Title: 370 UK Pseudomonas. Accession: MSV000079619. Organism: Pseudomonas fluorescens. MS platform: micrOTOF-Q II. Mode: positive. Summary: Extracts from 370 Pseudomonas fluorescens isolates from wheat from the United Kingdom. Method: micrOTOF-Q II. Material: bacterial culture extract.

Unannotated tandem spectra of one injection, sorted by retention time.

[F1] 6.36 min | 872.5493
[
280.1708 290
298.1802 306
308.1621 458
326.1774 1077
336.1581 245
344.1876 862
345.1838 244
354.1721 498
372.1815 927
390.1946 734
391.1928 311
580.3613 283
640.3775 454
692.4901 257
700.4017 438
752.5061 631
753.5247 390
812.5294 1350
813.5550 1238
814.5566 457
869.5737 283
872.5522 10000
]

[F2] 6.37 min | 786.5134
[
254.1562 364
272.1656 263
282.1502 499
300.1608 927
301.1628 231
318.1730 522
328.1571 329
346.1673 1049
347.1697 239
364.1743 166
442.2225 253
554.3466 752
555.3481 159
614.3672 573
615.3763 233
666.4724 420
667.4750 180
674.3889 196
726.4940 1020
727.5066 621
728.5103 185
786.5162 10000
]

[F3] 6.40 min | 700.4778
[
228.1372 181
246.1462 268
256.1349 485
257.1379 130
274.1452 578
275.1468 127
292.1555 245
302.1411 324
317.1709 166
320.1519 1190
321.1523 213
416.2054 698
417.2068 216
445.2515 150
472.2649 134
528.3304 1465
529.3338 514
588.3505 543
589.3622 173
640.4550 1410
641.4557 621
700.4794 10000
]

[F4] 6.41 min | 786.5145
[
254.1543 281
272.1640 475
282.1473 571
300.1618 1147
318.1721 511
328.1570 304
346.1649 1130
347.1708 326
364.1759 299
442.2160 247
554.3472 341
555.3506 229
614.3663 681
615.3815 375
666.4697 443
667.4791 305
674.3906 210
675.4133 259
726.4922 1455
727.5117 806
728.5220 384
786.5148 10000
]

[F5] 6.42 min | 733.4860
[
261.0769 380
279.0874 579
337.0835 251
449.2112 1141
450.2184 457
491.2241 262
509.2372 438
561.3427 2061
562.3433 975
563.5001 341
604.4528 278
619.3952 278
621.3615 782
622.3542 284
673.4663 1595
674.4738 449
730.5290 667
731.5073 1385
733.4867 10000
]

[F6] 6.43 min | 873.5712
[
280.1692 481
308.1631 411
326.1760 1344
344.1862 1055
354.1769 388
372.1827 1293
377.2411 514
390.1906 793
391.1958 416
405.2314 612
619.4169 439
700.4659 793
753.5269 598
791.5751 546
792.5760 411
812.5337 691
813.5621 2017
814.5644 1354
815.5517 434
873.5757 10000
]

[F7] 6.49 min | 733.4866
[
279.0883 251
319.0827 189
337.0943 235
449.2117 845
450.2168 328
509.2267 296
561.3431 1833
562.3439 1312
563.3509 216
563.5037 257
603.3560 292
618.4022 226
621.3630 574
622.3743 269
669.4244 282
673.4658 1899
674.4697 1050
730.5270 718
731.5131 1089
733.4886 10000
]

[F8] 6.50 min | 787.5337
[
277.1563 446
300.1606 1185
305.1509 868
323.1710 271
328.1578 617
346.1671 600
351.2305 329
364.1820 262
485.3431 355
545.3587 460
546.3532 317
593.4174 454
594.4274 326
615.4051 288
675.4155 463
676.4122 378
705.5322 344
726.4996 417
727.5225 1482
728.5288 562
783.5118 280
787.5431 10000
]

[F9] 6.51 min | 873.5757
[
303.1753 315
321.1779 623
326.1768 789
332.1703 337
344.1870 405
349.1800 786
350.1531 463
354.1735 326
372.1822 333
377.2423 348
390.1975 344
423.2555 474
507.3154 384
619.4378 496
641.4102 387
701.4448 427
753.5362 572
754.5289 474
791.5723 590
813.5635 2581
814.5643 1343
873.5809 10000
]

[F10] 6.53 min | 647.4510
[
293.0651 78
311.0717 78
405.1852 207
423.1992 456
424.1998 122
517.3104 257
535.3216 1064
536.3301 330
644.4537 95
647.4479 10000
]

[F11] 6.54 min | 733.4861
[
279.0875 353
449.2129 649
450.2116 462
491.2227 313
509.2352 316
561.3356 1447
562.3402 612
603.3499 253
621.3591 497
622.3653 399
673.4634 1858
674.4641 827
675.4637 293
730.5200 1025
731.5070 1217
733.4841 10000
]

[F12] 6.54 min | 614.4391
[
390.1862 913
502.3105 2115
509.3672 552
614.4338 10000
]

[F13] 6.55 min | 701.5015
[
431.2490 463
432.2332 396
459.3233 879
477.2485 588
589.3807 1503
590.3796 600
699.4645 392
701.5015 10000
]

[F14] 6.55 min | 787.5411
[
278.1448 787
305.1455 1359
323.1594 587
379.2210 480
407.2868 454
503.2752 634
545.3477 490
593.4142 495
615.3950 1027
675.4199 454
705.5371 746
727.5203 2727
728.5300 1241
787.5425 10000
]

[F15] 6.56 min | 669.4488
[
665.4800 7303
666.4866 10000
667.4814 7303
]

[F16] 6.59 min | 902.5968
[
285.1173 426
296.1636 374
303.1291 648
331.1178 526
342.1690 599
349.1289 1204
360.1775 341
388.1788 531
406.1827 840
618.3263 312
670.4278 751
730.4454 605
733.4130 325
782.5403 648
840.5652 390
842.5672 1344
843.5703 721
845.5397 323
898.6076 331
899.5949 1399
900.5827 1801
902.5932 10000
]

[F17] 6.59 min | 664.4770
[
260.1270 647
278.1367 1636
324.1400 906
334.2011 569
380.2023 1166
396.2375 597
438.2408 586
440.2245 929
492.3267 818
550.3658 807
552.3498 3354
553.3510 846
660.4590 459
661.4635 1194
662.4905 2957
664.4762 10000
]

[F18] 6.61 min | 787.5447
[
305.1497 1594
306.1447 525
593.4112 745
615.3981 775
705.5297 704
706.5371 450
727.5195 2174
728.5147 865
787.5402 10000
]

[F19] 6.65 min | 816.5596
[
241.0827 547
259.0990 515
277.1124 616
287.0962 707
293.1701 329
305.1029 928
323.1133 977
362.1595 576
587.3506 511
644.4094 1256
645.4200 552
647.3734 335
699.4778 513
700.4760 449
704.4404 511
754.5215 400
756.5361 1566
757.5387 928
759.4979 1302
813.5585 964
814.5457 2712
816.5578 10000
]

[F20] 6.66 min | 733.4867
[
233.0780 168
235.0954 208
261.0774 143
279.0873 745
297.0989 321
353.1576 125
449.2122 352
505.2747 225
506.2757 179
509.2346 183
561.3383 824
562.3404 265
617.3972 124
618.3976 366
619.3994 184
621.3622 757
622.3684 289
673.4615 905
674.4696 391
730.5206 1092
731.5175 780
733.4850 10000
]

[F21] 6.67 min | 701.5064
[
375.1886 864
376.1833 457
432.2386 511
459.3141 750
460.3176 471
487.3152 354
589.3796 1458
590.3802 1071
635.4505 550
698.9789 336
699.4927 339
701.5021 10000
]

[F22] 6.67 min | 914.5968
[
308.1644 226
326.1771 574
332.1856 380
336.1586 332
344.1855 244
354.1696 721
360.1797 450
372.1799 497
378.1889 370
400.1756 647
418.1855 1035
682.4272 266
742.4475 464
743.4499 333
744.4575 249
794.5529 471
854.5695 1205
855.5803 715
856.5836 655
857.5950 231
911.6276 431
914.5932 10000
]

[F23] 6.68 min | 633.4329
[
409.1781 736
411.1953 468
521.3054 1628
522.3071 461
523.3218 1617
524.3226 432
631.4414 1454
633.4352 10000
]

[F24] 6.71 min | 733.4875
[
207.0980 145
233.0801 385
251.0904 224
261.0778 395
279.0867 1420
280.0891 195
297.0977 496
353.1630 252
449.2143 363
561.3410 835
562.3446 317
617.4021 190
618.3995 262
619.4015 189
621.3636 367
622.3730 159
673.4642 1086
674.4719 626
675.4763 213
730.5247 1144
731.5233 731
733.4891 10000
]

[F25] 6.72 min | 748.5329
[
228.0848 612
246.0941 188
312.2167 252
340.2128 463
358.2173 223
394.2181 211
446.3251 344
464.2638 342
506.3434 377
507.3536 268
554.4009 242
576.3858 811
577.3942 359
636.4081 453
637.4097 326
666.5263 439
667.5273 301
688.5126 2190
689.5192 942
745.5150 328
746.4893 221
748.5339 10000
]

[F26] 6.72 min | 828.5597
[
288.1606 461
300.1660 300
302.1767 367
306.1718 363
328.1549 393
334.1654 867
374.1619 848
544.2866 446
546.3044 368
656.4169 1191
657.4214 475
658.4299 841
716.4401 470
717.4436 306
718.4501 359
768.5396 1462
769.5436 1058
770.5555 1074
771.5530 461
825.5948 343
826.6011 318
828.5619 10000
]

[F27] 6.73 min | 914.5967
[
286.1819 543
296.1675 546
314.1763 1525
332.1852 1171
342.1706 590
354.1676 679
360.1821 1584
372.1838 1070
378.1907 1436
400.1796 782
418.1840 587
684.4448 533
744.4619 609
794.5627 565
796.5745 823
854.5755 1089
855.5907 1089
856.5925 2539
857.5979 953
911.6293 1890
912.6372 1543
914.5971 10000
]

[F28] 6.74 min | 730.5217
[
233.0807 936
251.0909 580
261.0790 710
279.0870 4377
294.1334 1237
295.1329 490
297.0974 1566
353.1615 945
391.2877 1240
417.2985 468
449.2177 544
477.3201 2012
478.3220 544
561.3430 2057
616.3845 613
617.4027 546
618.3970 1349
621.3646 1059
673.4640 2546
727.5228 895
728.5098 2966
730.5234 10000
]

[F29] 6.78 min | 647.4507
[
276.1608 59
286.1479 192
304.1613 97
322.1685 70
350.1626 68
378.2322 192
405.1988 67
406.2268 122
423.2040 364
424.2064 67
434.2929 53
462.2867 60
479.2658 115
480.2595 52
490.3535 59
535.3278 1083
536.3322 324
537.3359 65
591.3939 57
644.4912 62
647.4564 10000
]

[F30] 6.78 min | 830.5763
[
242.1566 340
270.1538 337
288.1636 498
295.1194 313
306.1741 345
316.1586 271
334.1669 502
352.1829 328
486.2845 235
546.3029 299
598.4118 793
656.4167 219
658.4304 687
659.4369 309
710.5376 343
711.5419 238
718.4565 263
768.5455 396
770.5574 1122
771.5644 617
828.5668 2683
830.5817 10000
]

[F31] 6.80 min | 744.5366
[
205.0856 821
223.0972 876
233.0813 721
251.0941 4075
269.1049 1294
308.1537 532
460.2663 757
463.2350 1220
518.2736 876
520.2889 764
572.3981 876
575.3586 2053
630.4033 1721
631.4057 790
632.4159 981
633.4206 463
635.3825 1139
684.5200 917
685.5260 771
687.4861 1881
742.5280 10000
744.5415 9717
]

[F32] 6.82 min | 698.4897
[
698.4929 10000
]

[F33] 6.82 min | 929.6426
[
280.1745 2914
298.1841 4642
308.1710 2857
326.1791 10000
327.1797 2354
344.1884 8399
345.1934 2777
354.1720 4779
372.1850 9076
373.1896 2675
390.1937 9782
391.1953 2629
408.2048 2903
584.3264 2527
696.4459 4642
697.4498 2480
756.4731 3760
808.5720 4012
816.4944 2366
868.5975 9272
869.6058 8298
870.6090 2297
]

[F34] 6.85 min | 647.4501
[
213.0740 350
286.1446 261
304.1533 201
305.1671 136
322.1671 178
350.1613 129
365.1959 170
378.2283 159
406.2230 124
423.1981 500
425.2126 117
475.3045 201
477.3183 254
490.3487 217
497.2822 131
535.3256 1157
536.3340 468
537.3381 343
587.4333 183
589.4455 404
644.4722 203
647.4509 10000
]

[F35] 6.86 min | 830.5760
[
270.1459 466
277.1125 853
288.1602 757
295.1194 1549
306.1693 553
334.1663 1449
352.1739 701
477.3191 622
598.4069 509
656.4225 627
658.4336 627
710.5261 487
717.4572 457
718.4633 583
768.5361 853
770.5496 1279
771.5590 679
773.5215 492
826.5952 887
827.5984 818
828.5636 4517
830.5759 10000
]

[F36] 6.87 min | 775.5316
[
439.1606 226
533.2727 540
534.2775 168
551.2808 966
552.2841 583
589.3340 152
645.3998 291
663.4084 1719
664.4136 776
665.4139 186
773.5627 166
775.5331 10000
]

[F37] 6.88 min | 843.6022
[
254.1543 3158
272.1653 3355
273.1532 1279
282.1495 3119
300.1600 7013
301.1646 1169
318.1728 5127
319.1732 1393
328.1559 3085
346.1659 10000
347.1688 2722
364.1748 2763
498.2822 1723
558.3052 2309
610.4069 3672
611.4113 1273
670.4270 5726
671.4341 2053
722.5331 2722
730.4521 2466
782.5542 7661
783.5583 3857
]

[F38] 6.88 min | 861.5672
[
577.3000 874
578.3146 599
647.4366 712
689.4283 1779
746.5047 624
749.4452 1017
797.5112 974
801.5386 2073
802.5527 1510
803.5546 537
858.5626 2522
859.5697 1530
861.5684 10000
]

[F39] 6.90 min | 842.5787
[
254.1544 297
272.1644 292
282.1494 360
300.1591 926
301.1618 197
318.1704 707
328.1557 291
346.1645 1293
347.1680 406
364.1750 288
498.2795 316
558.3033 278
610.4051 476
611.4085 198
670.4261 671
671.4288 283
722.5278 338
730.4448 328
731.4526 176
782.5516 1062
783.5561 633
842.5765 10000
]

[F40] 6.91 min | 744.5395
[
205.0823 292
223.0918 250
233.0791 293
251.0898 2522
262.1407 253
269.0999 414
308.1509 508
381.2263 258
460.2641 543
463.2332 365
520.2860 345
570.3674 280
572.3900 1000
573.3983 391
575.3553 342
632.4113 723
633.4179 385
684.5144 977
685.5217 375
687.4791 488
742.5195 1855
744.5377 10000
]

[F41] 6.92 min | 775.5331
[
421.1453 192
533.2722 580
534.2765 236
551.2819 592
552.2824 176
645.3923 287
646.4075 259
663.4046 1680
664.4100 1013
665.4258 255
775.5314 10000
]

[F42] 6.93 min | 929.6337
[
326.1721 1038
327.1754 535
344.1873 593
349.1785 798
354.1707 566
367.1884 584
372.1792 847
390.1907 664
391.1965 406
451.2439 557
662.4606 392
675.5074 410
713.4893 388
809.6094 588
847.6418 486
868.5940 410
869.6182 2054
870.6213 1252
871.6292 553
927.6055 477
929.6345 10000
]

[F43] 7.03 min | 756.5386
[
302.1423 563
472.2675 923
584.3909 1144
696.5119 1702
697.5194 552
756.5388 10000
]

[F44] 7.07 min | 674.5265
[
446.2514 1281
447.2599 646
558.3729 1605
559.3776 1827
560.3837 476
670.5012 4312
671.5052 10000
672.5068 3865
]

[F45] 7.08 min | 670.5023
[
316.1240 98
334.1274 332
335.1262 83
428.2382 140
446.2521 1262
447.2543 307
558.3756 1897
559.3764 746
560.3791 200
670.5039 10000
]

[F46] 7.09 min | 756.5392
[
256.1371 614
274.1464 1213
320.1480 795
321.1523 524
472.2662 579
584.3918 1490
644.4129 604
696.5261 1234
756.5396 10000
]

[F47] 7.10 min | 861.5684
[
217.1028 549
259.0974 438
261.1110 453
275.0931 479
287.0938 584
293.0992 544
293.1676 776
305.0992 564
311.1150 554
333.0968 539
351.1071 746
579.3160 670
689.4254 1068
690.4352 453
691.4356 418
801.5560 1421
802.5488 942
803.5573 706
857.5942 438
858.6110 1209
859.6058 1270
861.5695 10000
]

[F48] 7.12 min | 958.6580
[
285.1188 663
296.1648 447
303.1212 901
321.1339 410
331.1191 580
342.1693 592
349.1287 1422
360.1802 500
367.1463 441
370.1703 370
388.1787 716
406.1836 645
786.5150 620
838.6156 512
841.5844 444
896.6183 447
898.6415 1428
899.6425 818
901.6064 864
902.6156 392
956.6442 3003
958.6607 10000
]

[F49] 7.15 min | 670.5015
[
177.0865 239
316.1147 271
334.1278 303
446.2451 1500
447.2564 325
558.3777 1832
559.3771 679
560.3851 231
670.4960 10000
]

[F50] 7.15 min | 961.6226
[
257.1176 438
285.1129 756
303.1206 1659
321.1314 720
331.1147 950
342.1677 534
349.1257 3081
350.1342 737
360.1827 412
367.1364 1016
388.1763 529
406.1853 739
423.1927 433
789.4713 421
898.6305 974
899.6372 732
901.5952 974
902.6002 786
957.6381 685
958.6513 6128
959.6550 4128
961.6150 10000
]

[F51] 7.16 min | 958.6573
[
285.1083 484
303.1218 914
313.1052 484
314.1714 466
331.1197 651
342.1678 498
349.1265 2306
360.1842 718
367.1372 619
370.1645 379
388.1768 802
406.1825 768
423.1976 375
786.5077 571
841.5733 423
897.6090 427
898.6348 1204
899.6439 633
901.5958 999
902.6066 537
956.6334 2539
958.6539 10000
]

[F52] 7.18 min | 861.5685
[
245.0801 767
287.0851 1018
293.1019 1109
305.1020 1353
309.0950 600
311.1121 1179
348.1412 711
351.1095 670
391.2823 704
575.4263 732
689.4054 767
801.5389 1388
802.5440 1046
803.5620 892
857.5981 969
858.5987 2881
859.5994 1792
861.5618 10000
]

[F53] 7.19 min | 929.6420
[
303.1710 485
332.1521 791
349.1681 1028
350.1692 514
367.1875 831
451.2400 606
869.6154 1870
870.6182 1506
929.6384 10000
]

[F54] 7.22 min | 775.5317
[
239.0904 156
267.0886 709
285.0978 191
391.2805 152
533.2741 220
551.2852 312
552.2913 239
589.3276 243
590.3319 170
605.4019 177
663.4017 1617
664.4134 433
665.4136 410
717.5208 349
718.5177 157
719.4643 204
772.5696 114
773.5471 131
775.5271 10000
]

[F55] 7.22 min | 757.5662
[
194.9999 324
319.1283 170
320.1104 249
358.2197 168
376.2511 315
403.2598 284
431.2488 1085
432.2354 1207
433.2408 366
515.3782 1703
516.3792 489
517.3707 305
533.3179 278
534.3190 152
543.3709 353
544.3590 540
561.3801 152
645.4370 1154
646.4409 757
647.4551 229
757.5645 10000
]

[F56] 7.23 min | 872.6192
[
259.0948 764
277.1087 257
287.0937 384
290.1765 403
305.1004 1412
316.1532 280
323.1105 1377
362.1598 475
588.3437 417
643.4058 269
700.4733 748
701.4786 501
703.4386 792
758.4742 368
760.4911 695
761.4876 405
812.5963 1512
813.5981 850
815.5617 1033
816.5629 266
870.6010 2991
872.6163 10000
]

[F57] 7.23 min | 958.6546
[
285.1139 655
303.1244 399
331.1174 1240
342.1701 709
349.1252 1848
360.1755 589
367.1471 488
388.1711 721
406.1832 558
726.4988 391
786.5206 453
838.6077 333
846.5237 376
896.6135 337
898.6326 1158
899.6284 453
900.6273 411
901.5980 465
954.6749 779
955.6824 569
956.6323 3137
958.6494 10000
]

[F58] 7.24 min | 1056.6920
[
352.1893 678
370.2011 455
380.1830 1301
381.1857 696
398.1917 1534
399.1941 455
408.1820 492
416.2054 733
426.1889 605
444.1959 2849
445.1999 997
462.2063 551
884.5527 414
936.6508 496
937.6653 546
996.6670 1074
997.6782 1038
1056.6896 10000
]

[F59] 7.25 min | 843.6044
[
305.1496 657
489.2939 286
517.2791 475
541.3929 293
559.3433 422
570.3825 378
601.4292 406
649.4624 418
650.4749 274
671.4598 500
731.4806 626
732.4841 293
761.6053 337
775.5252 629
776.5371 280
777.5389 482
783.5801 740
784.5894 343
843.6021 10000
]

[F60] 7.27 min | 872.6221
[
259.0961 1335
277.1055 838
287.0912 1110
305.1014 2571
323.1119 2888
324.1167 403
362.1566 1011
588.3481 535
591.3043 397
643.4114 652
700.4705 894
701.4717 712
703.4366 975
755.5410 613
760.4924 597
763.4594 468
812.5988 1487
813.6006 845
815.5638 2048
816.5719 590
870.6035 2325
872.6193 10000
]

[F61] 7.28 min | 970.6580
[
308.1611 260
326.1762 496
336.1617 334
344.1816 371
354.1694 632
372.1786 811
382.1709 344
390.1866 312
400.1740 793
418.1860 1635
419.1908 316
738.4865 380
798.5085 693
799.5058 338
850.6141 486
851.6147 229
858.5357 237
910.6326 1082
911.6373 939
912.6548 246
967.6716 245
970.6544 10000
]

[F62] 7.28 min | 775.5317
[
221.0788 280
247.0635 278
249.0792 367
265.0696 315
267.0863 768
285.0996 278
335.2235 435
493.2798 204
533.2753 251
551.2820 416
552.2812 268
589.3306 485
603.3969 266
605.3942 534
663.4015 1292
664.4139 615
665.4167 369
717.5222 224
719.4572 236
773.5551 293
775.5304 10000
]

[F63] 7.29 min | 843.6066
[
277.1539 375
306.1377 504
323.1628 690
407.2738 401
519.3979 358
601.4132 552
671.4561 1224
731.4774 591
775.5193 565
777.5308 634
783.5865 2040
784.5802 729
843.6041 10000
]
